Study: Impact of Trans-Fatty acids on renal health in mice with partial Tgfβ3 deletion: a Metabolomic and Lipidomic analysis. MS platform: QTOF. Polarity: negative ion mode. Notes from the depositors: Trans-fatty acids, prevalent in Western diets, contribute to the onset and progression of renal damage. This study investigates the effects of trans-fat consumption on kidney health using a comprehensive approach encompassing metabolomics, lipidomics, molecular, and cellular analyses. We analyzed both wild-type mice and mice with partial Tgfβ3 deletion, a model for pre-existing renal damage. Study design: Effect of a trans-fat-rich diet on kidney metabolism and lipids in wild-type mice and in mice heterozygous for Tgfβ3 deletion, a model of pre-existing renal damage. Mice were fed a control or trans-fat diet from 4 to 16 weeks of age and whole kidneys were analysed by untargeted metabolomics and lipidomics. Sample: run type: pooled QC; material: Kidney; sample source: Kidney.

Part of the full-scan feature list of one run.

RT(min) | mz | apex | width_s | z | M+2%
14.76 | 920.562 | 6.7e3 | 33 | 1 | -
14.78 | 861.550 | 2.5e4 | 17 | 1 | 15
14.86 | 790.511 | 9.6e3 | 15 | 1 | -
14.86 | 868.441 | 4.6e3 | 15 | 1 | -
14.88 | 722.514 | 1.8e5 | 15 | 1 | 9
14.88 | 810.562 | 1.2e4 | 25 | 1 | -
14.88 | 698.513 | 1.1e4 | 28 | 1 | -
14.90 | 885.552 | 4.0e5 | 19 | 1 | 12
14.90 | 953.535 | 1.0e4 | 23 | 1 | 24
14.95 | 716.523 | 2.2e4 | 19 | 1 | -
15.00 | 836.584 | 3.8e5 | 28 | 1 | -
15.00 | 904.567 | 1.7e4 | 33 | 1 | -
15.03 | 982.517 | 4.3e3 | 36 | - | -
15.05 | 807.585 | 6.4e3 | 31 | - | -
15.05 | 776.558 | 5.7e3 | 36 | - | -
15.08 | 804.578 | 3.0e5 | 30 | 1 | 10
15.08 | 872.563 | 1.4e4 | 32 | 1 | -
15.11 | 801.612 | 4.6e3 | 26 | - | -
15.13 | 760.516 | 5.7e3 | 39 | 1 | -
15.13 | 881.604 | 4.0e3 | 35 | 1 | -
15.21 | 840.516 | 1.1e4 | 19 | - | -
15.21 | 918.457 | 4.7e3 | 21 | - | -
15.23 | 772.530 | 2.0e5 | 18 | 1 | -
15.25 | 812.581 | 4.0e4 | 26 | 1 | 15
15.28 | 860.580 | 1.2e4 | 21 | 1 | -
15.28 | 841.519 | 6.0e3 | 21 | 1 | -
15.28 | 610.541 | 4.0e3 | 13 | - | -
15.30 | 788.581 | 1.9e4 | 33 | 1 | -
15.31 | 774.536 | 2.5e4 | 21 | 1 | -
15.33 | 977.132 | 3.9e3 | 41 | - | -
15.36 | 748.530 | 1.2e5 | 17 | 1 | 12
15.36 | 816.515 | 7.0e3 | 18 | 1 | 19
15.38 | 725.531 | 6.5e3 | 17 | - | -
15.45 | 790.540 | 1.3e5 | 10 | 1 | 12
15.45 | 858.525 | 8.6e3 | 12 | 1 | -
15.45 | 936.467 | 4.0e3 | 13 | 1 | 48
15.48 | 862.596 | 4.9e4 | 15 | 1 | 15
15.48 | 786.529 | 1.6e4 | 44 | 1 | -
15.51 | 810.530 | 1.4e5 | 45 | 1 | 12
15.51 | 742.540 | 8.0e4 | 14 | 1 | 11
15.51 | 878.592 | 4.7e4 | 24 | 1 | -
15.51 | 832.510 | 7.8e3 | 54 | 1 | -
15.55 | 887.565 | 3.3e4 | 23 | - | -
15.55 | 889.569 | 4.9e3 | 25 | 1 | -
15.56 | 224.029 | 7.2e3 | 279 | - | -
15.60 | 888.567 | 1.7e4 | 24 | - | -
15.61 | 766.542 | 9.8e5 | 19 | 1 | 11
15.61 | 834.528 | 6.4e4 | 24 | 1 | -
15.61 | 912.467 | 2.3e4 | 18 | 1 | 30
15.61 | 896.495 | 4.6e3 | 20 | - | -
15.61 | 897.489 | 4.5e3 | 20 | 1 | 19
15.63 | 911.462 | 1.7e4 | 19 | - | -
15.65 | 902.513 | 1.1e4 | 24 | 1 | 18
15.66 | 979.451 | 3.8e3 | 26 | - | -
15.68 | 980.455 | 5.3e3 | 26 | - | -
15.71 | 239.060 | 9.9e3 | 322 | - | -
15.73 | 91.022 | 5.4e3 | 228 | - | -
15.76 | 225.026 | 5.1e3 | 231 | 1 | -
15.78 | 808.605 | 7.7e3 | 63 | 1 | -
15.80 | 764.581 | 2.3e4 | 44 | 1 | -
15.81 | 830.593 | 1.2e5 | 38 | 1 | 12
15.83 | 854.593 | 1.6e5 | 30 | 1 | -
15.85 | 922.578 | 8.8e3 | 35 | - | -
15.85 | 898.578 | 7.2e3 | 41 | - | -
15.90 | 911.563 | 5.3e3 | 23 | - | -
15.91 | 860.590 | 9.6e3 | 18 | 1 | -
15.93 | 923.581 | 5.2e3 | 35 | - | -
15.96 | 700.529 | 3.6e4 | 20 | 1 | -
16.00 | 162.983 | 8.2e3 | 289 | - | -
16.03 | 702.539 | 5.7e3 | 26 | - | -
16.05 | 206.973 | 1.0e4 | 300 | - | -
16.05 | 977.132 | 4.7e3 | 113 | 1 | 51
16.10 | 862.658 | 6.1e3 | 11 | 1 | 17
16.10 | 816.656 | 5.9e3 | 13 | 1 | 22
16.10 | 976.131 | 5.2e3 | 122 | - | -
16.11 | 838.597 | 5.3e4 | 28 | 1 | -
16.13 | 906.581 | 4.4e3 | 32 | 1 | -
16.15 | 99.926 | 9.7e3 | 1338 | - | -
16.16 | 886.607 | 9.3e3 | 17 | 1 | -
16.18 | 1005.053 | 5.6e3 | 13 | 1 | -
16.23 | 753.474 | 6.2e3 | 18 | 1 | -
16.23 | 1005.552 | 5.6e3 | 13 | 2 | -
16.25 | 772.398 | 8.1e3 | 19 | 1 | 43
16.25 | 727.475 | 4.2e3 | 16 | 1 | -
16.26 | 782.426 | 7.0e3 | 17 | 1 | -
16.30 | 803.628 | 2.5e4 | 22 | 1 | -
16.30 | 762.369 | 3.9e3 | 22 | - | -
16.38 | 842.532 | 1.1e4 | 16 | 1 | -
16.38 | 920.472 | 4.6e3 | 17 | 1 | 43
16.40 | 790.597 | 5.9e4 | 40 | 1 | -
16.41 | 774.546 | 1.7e5 | 15 | 1 | 11
16.41 | 792.557 | 2.9e4 | 14 | 1 | 16
16.43 | 806.591 | 2.6e4 | 32 | 1 | -
16.48 | 858.596 | 4.7e3 | 49 | - | -
16.50 | 878.603 | 6.9e4 | 16 | 1 | 30
16.50 | 780.556 | 6.1e3 | 17 | - | -
16.53 | 856.602 | 2.3e4 | 74 | 1 | -
16.55 | 726.544 | 2.0e4 | 23 | 1 | -
16.58 | 896.473 | 5.1e3 | 18 | 1 | 45
16.58 | 895.468 | 4.1e3 | 17 | - | -
16.60 | 750.546 | 1.9e5 | 15 | 1 | 10
16.60 | 818.531 | 1.4e4 | 16 | 1 | -
16.60 | 813.546 | 4.4e3 | 51 | 1 | -
16.60 | 886.525 | 3.9e3 | 16 | - | -
16.63 | 744.555 | 1.9e4 | 17 | 1 | 14
16.65 | 881.610 | 9.1e3 | 55 | - | -
16.76 | 840.607 | 7.0e3 | 96 | - | -
16.76 | 788.385 | 5.5e3 | 20 | - | -
16.76 | 753.558 | 4.5e3 | 31 | 1 | -
16.78 | 779.489 | 6.9e3 | 19 | 1 | 17
16.81 | 798.413 | 9.5e3 | 21 | 1 | 49
16.81 | 808.442 | 7.6e3 | 20 | 1 | 17
16.81 | 753.491 | 4.1e3 | 19 | 1 | -
16.88 | 794.570 | 1.4e4 | 18 | 1 | 18
16.91 | 638.573 | 5.6e3 | 12 | 1 | -
16.95 | 864.612 | 1.9e4 | 34 | 1 | -
17.00 | 832.608 | 7.1e4 | 32 | - | -
17.00 | 900.594 | 5.3e3 | 35 | - | -
17.03 | 829.645 | 4.6e4 | 25 | 1 | 14
17.05 | 833.611 | 3.3e4 | 34 | 1 | -
17.05 | 309.963 | 9.6e3 | 464 | - | -
17.06 | 788.545 | 2.8e4 | 49 | 1 | -
17.10 | 897.631 | 3.9e3 | 30 | - | -
17.16 | 849.669 | 5.2e3 | 28 | - | -
17.23 | 1016.724 | 1.5e4 | 12 | 1 | 21
17.25 | 828.656 | 5.3e3 | 12 | - | -
17.26 | 755.489 | 7.0e3 | 15 | 1 | 15
17.26 | 764.385 | 6.6e3 | 17 | - | -
17.26 | 904.617 | 5.0e3 | 26 | - | -
17.26 | 766.384 | 4.4e3 | 17 | 1 | 28
17.28 | 774.414 | 1.0e4 | 17 | 1 | 39
17.28 | 784.443 | 6.2e3 | 15 | 1 | 17
17.31 | 776.559 | 2.1e4 | 18 | 1 | -
17.36 | 855.660 | 3.7e4 | 36 | 1 | 15
17.41 | 892.619 | 2.9e4 | 16 | 1 | 20
17.53 | 875.685 | 4.8e3 | 24 | 1 | -
17.53 | 606.038 | 4.0e3 | 116 | - | -
17.55 | 763.505 | 7.4e3 | 12 | 1 | -
17.55 | 373.954 | 6.3e3 | 31 | - | -
17.56 | 664.589 | 2.9e4 | 12 | 1 | 11
17.61 | 728.560 | 9.3e3 | 18 | 1 | 19
17.63 | 858.622 | 5.8e3 | 42 | 1 | -
17.65 | 1050.150 | 4.2e3 | 186 | - | -
17.70 | 888.624 | 2.6e4 | 14 | 1 | 20
17.75 | 790.400 | 7.2e3 | 13 | 1 | 81
17.76 | 779.576 | 4.6e3 | 16 | - | -
17.78 | 800.429 | 1.1e4 | 19 | 1 | 42
17.78 | 755.505 | 4.0e3 | 17 | 1 | -
17.80 | 810.455 | 9.6e3 | 19 | - | -
17.80 | 781.504 | 7.4e3 | 18 | 1 | 16
17.81 | 690.604 | 2.8e4 | 13 | 1 | 13
17.83 | 789.531 | 7.9e3 | 19 | 1 | 51
17.85 | 805.504 | 9.2e3 | 15 | 1 | 17
17.85 | 820.479 | 6.0e3 | 14 | 1 | 23
17.85 | 811.458 | 4.8e3 | 20 | 1 | 24
17.86 | 824.429 | 1.5e4 | 15 | 1 | 42
17.86 | 834.458 | 1.3e4 | 14 | 1 | 18
17.86 | 779.502 | 8.0e3 | 15 | 1 | -
17.88 | 814.401 | 8.0e3 | 16 | 1 | 68
17.88 | 844.663 | 4.0e3 | 28 | 1 | -
17.90 | 854.672 | 5.5e3 | 14 | - | -
17.93 | 843.660 | 7.4e3 | 27 | - | -
18.01 | 899.646 | 9.0e3 | 24 | - | -
18.03 | 1051.151 | 4.0e3 | 162 | - | -
18.05 | 831.661 | 1.1e5 | 22 | 1 | 13
18.06 | 900.649 | 4.7e3 | 28 | - | -
18.10 | 1018.740 | 4.8e3 | 13 | 1 | 23
18.26 | 906.635 | 3.4e4 | 16 | 1 | 21
18.31 | 678.604 | 6.8e3 | 11 | 1 | 14
18.40 | 826.444 | 4.8e3 | 15 | 1 | 47
18.43 | 755.492 | 4.1e3 | 12 | 1 | 50
18.45 | 666.605 | 3.0e4 | 11 | 1 | 11
18.45 | 765.521 | 8.7e3 | 11 | 1 | 18
18.68 | 856.687 | 1.1e4 | 12 | - | -
18.68 | 891.642 | 6.7e3 | 18 | 1 | 14
18.70 | 857.677 | 9.8e4 | 56 | 1 | -
18.70 | 792.540 | 5.1e3 | 12 | 1 | -
18.71 | 925.662 | 7.8e3 | 60 | 1 | -
18.73 | 890.639 | 1.3e4 | 17 | - | -
18.93 | 385.981 | 4.6e3 | 290 | - | -
19.03 | 692.621 | 7.3e4 | 11 | 1 | 10
19.03 | 791.537 | 1.8e4 | 11 | 1 | 14
19.03 | 845.675 | 1.7e4 | 45 | 1 | 17
19.03 | 781.507 | 8.9e3 | 12 | 1 | 39
19.03 | 709.609 | 5.4e3 | 11 | 1 | 15
19.11 | 712.645 | 4.3e3 | 12 | 1 | -
19.16 | 680.620 | 9.0e3 | 12 | 1 | -
19.33 | 384.983 | 7.6e3 | 293 | - | -
19.40 | 383.982 | 3.0e4 | 290 | - | -
19.40 | 294.994 | 5.7e3 | 293 | - | -
19.45 | 373.954 | 9.1e3 | 275 | - | -
19.45 | 355.029 | 4.1e3 | 219 | - | -
19.48 | 338.984 | 6.7e3 | 411 | - | -
19.48 | 254.937 | 4.2e3 | 267 | - | -
19.51 | 532.020 | 5.0e3 | 289 | - | -
19.53 | 375.951 | 4.3e3 | 269 | - | -
19.70 | 860.695 | 3.9e4 | 41 | - | -
19.70 | 458.002 | 8.1e3 | 290 | - | -
19.75 | 859.692 | 7.7e4 | 40 | - | -
19.80 | 927.677 | 7.6e3 | 45 | 1 | 21
19.81 | 793.552 | 1.4e4 | 10 | 1 | 14
19.83 | 694.636 | 6.5e4 | 10 | 1 | 11
19.83 | 861.697 | 1.0e4 | 40 | - | -
19.83 | 783.523 | 6.2e3 | 10 | 1 | 46
19.83 | 711.626 | 4.2e3 | 11 | 1 | -
20.23 | 180.974 | 4.3e3 | 35 | - | -
20.46 | 328.956 | 4.0e3 | 261 | - | -
20.98 | 264.965 | 5.1e3 | 480 | - | -
21.03 | 220.976 | 4.8e3 | 471 | - | -
21.68 | 235.943 | 6.5e3 | 383 | - | -
21.93 | 100.933 | 2.2e4 | 802 | - | -
22.50 | 235.942 | 6.5e3 | 24 | - | -
22.56 | 194.989 | 5.4e3 | 124 | - | -
22.65 | 292.983 | 6.2e3 | 132 | - | -
22.65 | 173.871 | 5.7e3 | 691 | - | -
22.70 | 331.983 | 4.3e3 | 103 | - | -
22.75 | 494.969 | 6.9e3 | 112 | - | -
22.75 | 172.991 | 6.3e3 | 705 | - | -
22.75 | 442.973 | 4.2e3 | 94 | - | -
22.76 | 330.980 | 5.8e4 | 125 | - | -
22.76 | 530.967 | 4.5e4 | 135 | 1 | -
22.78 | 380.977 | 6.0e4 | 128 | 1 | -
22.78 | 480.970 | 5.4e4 | 124 | 1 | -
22.78 | 694.956 | 2.6e4 | 157 | - | -
22.78 | 392.976 | 5.0e3 | 112 | - | -
22.80 | 280.983 | 4.0e4 | 146 | - | -
22.80 | 544.966 | 1.1e4 | 129 | 1 | -
22.81 | 430.974 | 5.7e4 | 129 | 1 | -
22.81 | 594.963 | 1.7e4 | 135 | 1 | -
22.83 | 580.964 | 3.5e4 | 148 | 1 | -
22.83 | 630.960 | 2.6e4 | 187 | 1 | -
22.83 | 342.980 | 5.6e3 | 95 | - | -
22.85 | 644.959 | 2.2e4 | 153 | - | -
22.85 | 156.996 | 2.0e4 | 707 | - | -
22.90 | 235.942 | 6.5e3 | 6 | - | -
23.00 | 695.959 | 3.8e3 | 159 | - | -
23.05 | 680.957 | 1.9e4 | 622 | - | -
23.06 | 745.955 | 4.0e3 | 387 | - | -
25.23 | 117.000 | 5.4e3 | 696 | - | -
25.28 | 180.974 | 5.0e3 | 20 | - | -
25.56 | 101.942 | 2.6e4 | 807 | - | -
25.60 | 88.970 | 7.9e3 | 788 | - | -
25.63 | 249.978 | 6.6e3 | 787 | - | -
25.88 | 110.977 | 3.9e3 | 406 | - | -
26.00 | 180.974 | 5.3e3 | 30 | - | -
26.05 | 136.910 | 5.7e3 | 691 | - | -
26.30 | 180.901 | 3.8e3 | 75 | - | -
26.53 | 92.920 | 6.2e3 | 693 | - | -
26.55 | 126.881 | 6.0e3 | 497 | - | -
26.75 | 204.981 | 5.4e3 | 732 | 1 | -
26.75 | 93.909 | 5.2e3 | 523 | - | -
26.78 | 125.873 | 2.0e4 | 511 | - | -
26.80 | 135.903 | 5.2e3 | 517 | - | -
26.85 | 176.950 | 5.0e3 | 759 | - | -
26.88 | 91.912 | 1.3e4 | 934 | - | -
26.90 | 145.932 | 2.2e4 | 789 | - | -
26.90 | 127.870 | 1.4e4 | 485 | - | -
26.91 | 118.993 | 4.1e3 | 979 | - | -
27.46 | 129.880 | 4.2e3 | 679 | - | -
27.91 | 262.859 | 4.6e3 | 707 | - | -
28.13 | 180.974 | 6.5e3 | 117 | - | -
28.53 | 307.856 | 9.9e3 | 704 | - | -
28.55 | 217.861 | 7.0e3 | 691 | - | -
28.65 | 128.877 | 4.9e3 | 718 | - | -
28.71 | 180.901 | 3.8e3 | 187 | - | -
28.91 | 174.878 | 4.0e3 | 693 | - | -
29.38 | 160.990 | 5.9e3 | 774 | - | -
29.76 | 384.983 | 5.0e3 | 308 | - | -
29.76 | 458.001 | 4.8e3 | 301 | - | -
29.91 | 338.873 | 8.0e3 | 713 | - | -
29.91 | 373.953 | 7.4e3 | 290 | - | -
29.96 | 352.855 | 9.6e3 | 719 | - | -
30.53 | 383.982 | 1.8e4 | 304 | - | -
30.54 | 420.842 | 4.8e3 | 723 | - | -
30.78 | 218.869 | 5.4e3 | 692 | - | -
31.21 | 180.900 | 4.0e3 | 97 | - | -
31.59 | 136.984 | 6.5e3 | 306 | - | -
31.66 | 180.974 | 8.8e3 | 235 | - | -
31.71 | 131.952 | 4.0e3 | 755 | - | -
32.14 | 235.928 | 1.3e4 | 768 | - | -
32.14 | 248.962 | 4.7e3 | 75 | - | -
32.28 | 328.903 | 4.4e3 | 36 | - | -
32.28 | 805.984 | 4.1e3 | 860 | - | -
32.29 | 119.036 | 4.7e3 | 1354 | - | -
32.33 | 966.001 | 9.2e4 | 1205 | 1 | -
32.33 | 326.903 | 5.5e3 | 64 | - | -
32.34 | 396.891 | 4.7e3 | 32 | 1 | -
32.48 | 394.892 | 6.3e3 | 111 | - | -
32.49 | 102.934 | 2.4e4 | 32 | - | -
32.51 | 340.857 | 4.9e3 | 30 | 1 | 60
32.58 | 338.863 | 5.9e3 | 21 | 1 | -
32.61 | 336.860 | 5.3e3 | 24 | 1 | -
32.63 | 190.929 | 3.7e4 | 685 | 1 | -
32.64 | 258.916 | 4.8e3 | 146 | - | -
32.68 | 213.056 | 2.0e4 | 7 | 1 | 32
32.68 | 93.035 | 8.1e3 | 9 | - | -
32.69 | 121.030 | 2.1e4 | 7 | - | -
32.69 | 347.093 | 8.2e3 | 9 | - | -
32.69 | 197.061 | 6.5e3 | 8 | - | -
32.69 | 92.027 | 6.1e3 | 7 | - | -
32.69 | 317.082 | 5.2e3 | 8 | - | -
32.69 | 159.894 | 4.9e3 | 97 | - | -
32.69 | 151.040 | 4.3e3 | 8 | - | -
32.71 | 289.087 | 1.8e4 | 8 | 1 | -
32.71 | 242.986 | 5.2e3 | 49 | - | -
32.73 | 174.956 | 7.5e4 | 10 | 1 | -
32.73 | 130.966 | 3.8e4 | 10 | - | -
32.73 | 304.913 | 2.1e4 | 4 | - | -
32.73 | 320.886 | 1.6e4 | 14 | - | -
32.73 | 288.937 | 7.5e3 | 6 | - | -
32.73 | 409.108 | 5.9e3 | 8 | 1 | 21
32.73 | 319.890 | 4.4e3 | 11 | - | -
32.74 | 242.944 | 6.2e3 | 14 | - | -
32.74 | 136.984 | 5.8e3 | 12 | - | -
32.78 | 307.856 | 6.0e3 | 15 | - | -
32.81 | 125.873 | 1.2e4 | 10 | - | -
32.81 | 127.870 | 9.4e3 | 9 | - | -
32.81 | 144.992 | 5.4e3 | 27 | - | -
32.81 | 338.872 | 5.3e3 | 10 | - | -
32.81 | 126.881 | 4.6e3 | 13 | - | -
32.83 | 96.960 | 1.0e4 | 14 | - | -
32.83 | 352.854 | 5.9e3 | 13 | 1 | -
32.83 | 383.983 | 5.8e3 | 9 | 1 | 16
32.83 | 99.926 | 4.7e3 | 22 | - | -
32.84 | 112.986 | 1.7e4 | 784 | - | -
32.99 | 328.903 | 4.3e3 | 35 | 1 | 53
33.06 | 340.858 | 5.4e3 | 38 | - | -
33.08 | 102.934 | 2.5e4 | 38 | - | -
33.09 | 104.929 | 1.0e4 | 42 | - | -
33.09 | 396.892 | 4.8e3 | 34 | - | -
33.11 | 101.950 | 9.6e3 | 15 | - | -
33.13 | 1034.991 | 6.2e4 | 787 | - | -
33.19 | 192.929 | 7.0e3 | 36 | - | -
33.28 | 160.893 | 5.6e3 | 89 | - | -
33.28 | 156.895 | 5.5e3 | 92 | - | -
33.28 | 102.975 | 4.8e3 | 173 | - | -
33.29 | 1035.992 | 9.9e3 | 815 | - | -
33.36 | 1033.990 | 3.5e5 | 786 | - | -
33.39 | 162.893 | 8.0e3 | 41 | - | -
33.43 | 142.944 | 4.6e3 | 37 | - | -
33.43 | 207.968 | 4.4e3 | 171 | - | -
33.43 | 202.939 | 4.2e3 | 40 | - | -
33.43 | 201.941 | 4.0e3 | 38 | - | -
33.43 | 140.900 | 3.9e3 | 37 | - | -
33.44 | 102.949 | 5.1e4 | 44 | 1 | -
33.44 | 146.899 | 6.2e3 | 34 | - | -
33.44 | 189.932 | 5.9e3 | 48 | - | -
33.44 | 204.940 | 5.6e3 | 38 | - | -
33.44 | 144.897 | 4.3e3 | 40 | - | -
33.44 | 144.943 | 4.3e3 | 14 | - | -
33.46 | 336.860 | 8.3e3 | 11 | 1 | 72
33.46 | 335.862 | 4.6e3 | 11 | - | -
33.46 | 143.898 | 4.3e3 | 39 | - | -
33.48 | 146.938 | 5.5e4 | 43 | - | -
33.48 | 221.947 | 1.9e4 | 744 | - | -
33.48 | 322.885 | 8.1e3 | 11 | 1 | 56
33.48 | 159.982 | 4.5e3 | 711 | - | -
33.49 | 174.956 | 7.6e4 | 8 | - | -
33.49 | 130.966 | 4.2e4 | 9 | 1 | -
33.49 | 320.887 | 2.9e4 | 8 | - | -
33.49 | 304.913 | 2.6e4 | 7 | 1 | 14
33.49 | 158.979 | 1.5e4 | 13 | - | -
33.49 | 114.989 | 1.2e4 | 17 | 1 | 18
33.49 | 288.936 | 1.2e4 | 7 | 1 | 23
33.49 | 319.890 | 7.4e3 | 8 | - | -
33.49 | 466.823 | 4.0e3 | 8 | 1 | -
33.51 | 58.959 | 1.6e4 | 15 | - | -
33.51 | 894.942 | 1.5e4 | 57 | 1 | -
33.51 | 134.865 | 1.2e4 | 10 | - | -
33.51 | 132.868 | 1.1e4 | 10 | - | -
33.51 | 132.959 | 8.5e3 | 772 | - | -
33.51 | 100.953 | 4.8e3 | 29 | - | -
33.53 | 91.912 | 1.8e4 | 15 | - | -
33.53 | 844.946 | 1.8e4 | 64 | 1 | -
33.53 | 92.920 | 1.2e4 | 16 | - | -
33.53 | 780.950 | 1.1e4 | 63 | 1 | -
33.53 | 944.939 | 1.1e4 | 59 | 1 | -
33.53 | 136.910 | 1.0e4 | 14 | - | -
33.53 | 180.900 | 7.4e3 | 17 | - | -
33.53 | 830.947 | 7.0e3 | 61 | 1 | -
33.53 | 135.903 | 6.6e3 | 15 | - | -
33.53 | 90.905 | 5.4e3 | 15 | - | -
33.53 | 437.815 | 5.1e3 | 7 | - | -
33.53 | 94.917 | 4.5e3 | 14 | - | -
33.53 | 880.943 | 4.4e3 | 60 | 1 | -
33.54 | 307.856 | 1.3e4 | 7 | 1 | 14
33.54 | 217.861 | 1.0e4 | 7 | - | -
33.54 | 338.874 | 9.9e3 | 4 | - | -
33.54 | 173.871 | 8.8e3 | 7 | - | -
33.54 | 93.910 | 6.8e3 | 16 | - | -
33.54 | 129.880 | 6.7e3 | 26 | - | -
33.54 | 144.992 | 4.2e3 | 9 | - | -
33.54 | 136.863 | 4.0e3 | 11 | - | -
33.56 | 98.956 | 1.5e4 | 13 | - | -
33.56 | 228.992 | 5.9e3 | 7 | - | -
33.58 | 130.993 | 7.9e4 | 7 | 1 | -
33.58 | 430.974 | 7.7e4 | 8 | 1 | -
33.58 | 380.977 | 7.6e4 | 8 | 1 | -
33.58 | 330.980 | 7.3e4 | 7 | 1 | -
33.58 | 480.971 | 7.2e4 | 8 | 1 | -
